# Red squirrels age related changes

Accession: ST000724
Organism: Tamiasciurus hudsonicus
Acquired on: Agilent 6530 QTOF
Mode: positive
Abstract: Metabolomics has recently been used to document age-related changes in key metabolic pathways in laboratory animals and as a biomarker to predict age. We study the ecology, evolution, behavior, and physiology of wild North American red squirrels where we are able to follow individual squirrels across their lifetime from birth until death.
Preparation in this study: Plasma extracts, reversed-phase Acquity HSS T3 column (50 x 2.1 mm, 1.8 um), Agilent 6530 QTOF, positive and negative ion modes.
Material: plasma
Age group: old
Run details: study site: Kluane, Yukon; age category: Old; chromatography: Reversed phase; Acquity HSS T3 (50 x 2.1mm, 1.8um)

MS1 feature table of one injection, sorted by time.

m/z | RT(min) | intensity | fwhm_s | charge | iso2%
101.966 | 0.50 | 7.8e3 | 3 | - | -
128.019 | 0.50 | 4.0e3 | 3 | - | -
142.029 | 0.50 | 4.0e3 | 2 | - | -
114.987 | 0.50 | 3.5e3 | 3 | - | -
99.970 | 0.51 | 2.0e4 | 3 | - | -
140.997 | 0.51 | 1.8e4 | 4 | - | -
98.962 | 0.51 | 4.6e3 | 3 | - | -
116.071 | 0.52 | 1.3e4 | 3 | - | -
130.087 | 0.52 | 9.9e3 | 3 | - | -
115.086 | 0.52 | 9.0e3 | 2 | - | -
146.165 | 0.53 | 1.9e4 | 3 | - | -
203.223 | 0.53 | 8.9e3 | 2 | - | -
64.016 | 0.53 | 5.9e3 | 3 | - | -
272.944 | 0.54 | 8.5e3 | 3 | - | -
155.079 | 0.54 | 7.3e3 | 4 | - | -
169.095 | 0.54 | 7.2e3 | 4 | - | -
408.920 | 0.54 | 6.2e3 | 2 | - | -
476.907 | 0.54 | 3.8e3 | 2 | - | -
340.932 | 0.54 | 3.6e3 | 2 | - | -
327.052 | 0.55 | 9.2e3 | 3 | - | -
313.036 | 0.55 | 8.5e3 | 3 | - | -
177.061 | 0.55 | 8.4e3 | 4 | - | -
544.896 | 0.55 | 3.3e3 | 2 | - | -
748.860 | 0.55 | 3.3e3 | 2 | - | -
680.871 | 0.55 | 3.2e3 | 2 | - | -
378.900 | 0.55 | 1.4e4 | 3 | - | -
514.875 | 0.55 | 7.9e3 | 2 | - | -
106.950 | 0.55 | 7.2e3 | 3 | - | -
582.862 | 0.55 | 6.7e3 | 2 | - | -
531.015 | 0.55 | 4.7e3 | 3 | - | -
174.937 | 0.56 | 8.5e3 | 3 | - | -
244.925 | 0.56 | 3.8e3 | 3 | - | -
760.824 | 0.57 | 1.2e4 | 2 | - | -
400.829 | 0.58 | 1.0e4 | 3 | - | -
342.869 | 0.58 | 7.7e3 | 2 | - | -
274.881 | 0.58 | 6.5e3 | 3 | - | -
234.894 | 0.58 | 5.9e3 | 2 | - | -
528.771 | 0.58 | 5.8e3 | 2 | - | -
470.813 | 0.58 | 5.2e3 | 2 | - | -
596.758 | 0.58 | 5.0e3 | 2 | - | -
276.878 | 0.58 | 4.2e3 | 3 | - | -
392.796 | 0.59 | 6.6e3 | 3 | - | -
332.841 | 0.59 | 5.9e3 | 3 | - | -
460.783 | 0.59 | 5.1e3 | 3 | - | -
334.838 | 0.59 | 4.6e3 | 3 | - | -
200.040 | 0.59 | 4.5e3 | 3 | - | -
576.700 | 0.59 | 3.7e3 | 2 | - | -
450.754 | 0.60 | 4.7e3 | 2 | - | -
566.671 | 0.60 | 3.3e3 | 2 | - | -
348.079 | 0.60 | 1.4e4 | 2 | - | -
266.850 | 0.60 | 7.9e3 | 2 | - | -
322.811 | 0.60 | 3.9e3 | 2 | - | -
380.771 | 0.60 | 3.5e3 | 2 | - | -
224.866 | 0.60 | 3.3e3 | 3 | - | -
568.669 | 0.60 | 3.2e3 | 2 | - | -
273.099 | 0.64 | 1.3e4 | 2 | - | -
263.059 | 0.64 | 1.1e4 | 2 | - | -
83.003 | 0.64 | 1.0e4 | 3 | - | -
220.042 | 0.64 | 9.2e3 | 3 | - | -
279.169 | 0.64 | 7.6e3 | 3 | - | -
322.943 | 0.64 | 3.2e3 | 4 | - | -
223.070 | 0.65 | 1.8e4 | 3 | - | -
114.046 | 0.65 | 7.1e3 | 3 | - | -
175.037 | 0.65 | 5.8e3 | 2 | - | -
316.091 | 0.65 | 4.8e3 | 2 | - | -
59.056 | 0.65 | 4.2e3 | 3 | - | -
181.008 | 0.65 | 1.4e4 | 3 | - | -
145.028 | 0.65 | 5.2e3 | 3 | - | -
85.010 | 0.65 | 3.2e3 | 3 | - | -
150.054 | 0.66 | 2.1e4 | 3 | - | -
178.982 | 0.66 | 1.3e4 | 3 | - | -
90.036 | 0.66 | 1.2e4 | 3 | - | -
320.207 | 0.66 | 9.5e3 | 2 | - | -
129.045 | 0.66 | 7.8e3 | 3 | - | -
172.036 | 0.66 | 6.8e3 | 3 | - | -
397.111 | 0.66 | 4.3e3 | 2 | - | -
104.051 | 0.66 | 3.8e3 | 2 | - | -
237.159 | 0.67 | 1.3e4 | 2 | - | -
168.042 | 0.67 | 3.6e3 | 4 | - | -
366.090 | 0.68 | 8.7e3 | 2 | - | -
527.145 | 0.68 | 7.9e3 | 3 | - | -
423.049 | 0.68 | 6.5e3 | 2 | 1 | -
594.180 | 0.68 | 5.0e3 | 2 | - | -
439.123 | 0.68 | 4.3e3 | 2 | - | -
162.045 | 0.70 | 1.3e4 | 2 | - | -
156.038 | 0.71 | 5.9e3 | 6 | - | -
132.982 | 0.72 | 1.7e4 | 3 | - | -
254.102 | 0.72 | 6.0e3 | 3 | - | -
82.942 | 0.72 | 5.1e3 | 5 | - | -
225.080 | 0.72 | 3.6e3 | 5 | - | -
178.117 | 0.72 | 3.2e3 | 3 | - | -
159.011 | 0.73 | 2.0e4 | 3 | - | -
144.096 | 0.73 | 1.7e4 | 2 | - | -
176.100 | 0.73 | 5.7e3 | 5 | - | -
119.011 | 0.73 | 5.5e3 | 2 | - | -
235.160 | 0.74 | 6.0e3 | 4 | - | -
196.860 | 0.74 | 3.9e3 | 3 | - | -
198.858 | 0.74 | 3.2e3 | 5 | - | -
178.996 | 0.75 | 3.9e3 | 8 | - | -
236.996 | 0.75 | 1.6e4 | 2 | 1 | -
